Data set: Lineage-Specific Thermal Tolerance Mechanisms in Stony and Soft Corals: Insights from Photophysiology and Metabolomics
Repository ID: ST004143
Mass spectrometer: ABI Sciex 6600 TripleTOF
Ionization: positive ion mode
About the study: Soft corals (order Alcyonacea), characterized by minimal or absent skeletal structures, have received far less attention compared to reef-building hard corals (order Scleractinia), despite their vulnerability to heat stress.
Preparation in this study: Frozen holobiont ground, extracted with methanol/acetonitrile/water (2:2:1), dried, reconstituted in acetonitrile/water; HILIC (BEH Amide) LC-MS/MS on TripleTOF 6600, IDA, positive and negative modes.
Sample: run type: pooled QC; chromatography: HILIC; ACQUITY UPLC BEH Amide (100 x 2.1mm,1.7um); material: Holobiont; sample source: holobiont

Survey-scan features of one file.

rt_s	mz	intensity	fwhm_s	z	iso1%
584	144.102	3.4e6	3	-	-
584	174.124	2.8e6	3	-	-
584	132.102	2.2e6	3	-	-
584	176.128	1.8e6	3	-	-
584	166.086	1.7e6	3	-	-
584	158.118	1.2e6	3	-	-
584	182.079	1.1e6	3	-	-
587	122.081	1.1e6	171	-	-
595	128.954	1.8e6	16	-	-
597	112.062	5.9e6	11	-	-
597	83.060	1.1e7	6	-	-
601	383.145	1.9e6	11	-	-
601	397.161	1.5e6	11	-	-
601	384.176	1.2e6	6	-	-
601	174.112	1.2e6	4	-	-
601	423.137	1.0e6	3	-	-
601	437.153	1.0e6	3	-	-
602	112.062	6.2e6	9	-	-
603	126.077	1.2e7	9	-	-
605	665.267	7.1e6	3	1	33
605	679.282	6.0e6	3	1	34
605	562.374	5.2e6	3	1	32
605	540.219	3.0e6	3	1	26
605	549.219	1.8e6	3	-	-
605	800.604	1.8e6	2	-	-
605	554.234	1.7e6	9	1	32
605	790.314	1.7e6	6	1	42
605	297.185	1.7e6	5	-	-
605	804.329	1.5e6	9	1	40
605	410.232	1.4e6	7	-	-
605	299.200	1.0e6	8	-	-
607	600.365	2.5e6	5	1	34
607	583.339	2.0e6	5	1	36
607	415.171	1.5e6	13	1	23
607	725.413	1.4e6	5	1	48
607	412.248	1.3e6	7	-	-
607	581.322	1.3e6	5	-	-
607	658.370	1.2e6	5	1	38
607	414.264	1.2e6	5	-	-
607	349.274	1.0e6	6	-	-
608	429.187	1.1e6	9	-	-
609	126.077	1.4e7	5	-	-
609	280.263	1.7e6	7	1	20
609	298.274	2.9e6	7	1	24
609	320.256	1.7e6	7	1	17
609	274.274	1.0e6	7	-	-
611	110.071	1.1e7	19	-	-
611	312.253	1.1e6	7	-	-
611	334.235	9.6e5	10	-	-
613	126.077	1.5e7	8	-	-
613	151.035	3.5e6	10	-	-
615	128.954	1.4e6	11	-	-
619	104.107	1.2e6	40	-	-
620	125.082	1.5e7	8	-	-
620	97.076	1.3e7	13	-	-
620	96.056	1.2e7	21	-	-
620	111.067	1.2e7	13	-	-
623	139.123	1.3e6	17	-	-
631	165.991	1.0e6	36	-	-
633	111.067	1.4e7	41	-	-
633	95.060	1.3e7	102	-	-
634	140.986	1.1e6	36	-	-
670	111.067	1.4e7	43	-	-
680	112.062	6.9e6	84	-	-
681	96.056	1.5e7	74	-	-
700	112.062	6.7e6	11	-	-
713	111.067	1.4e7	9	-	-
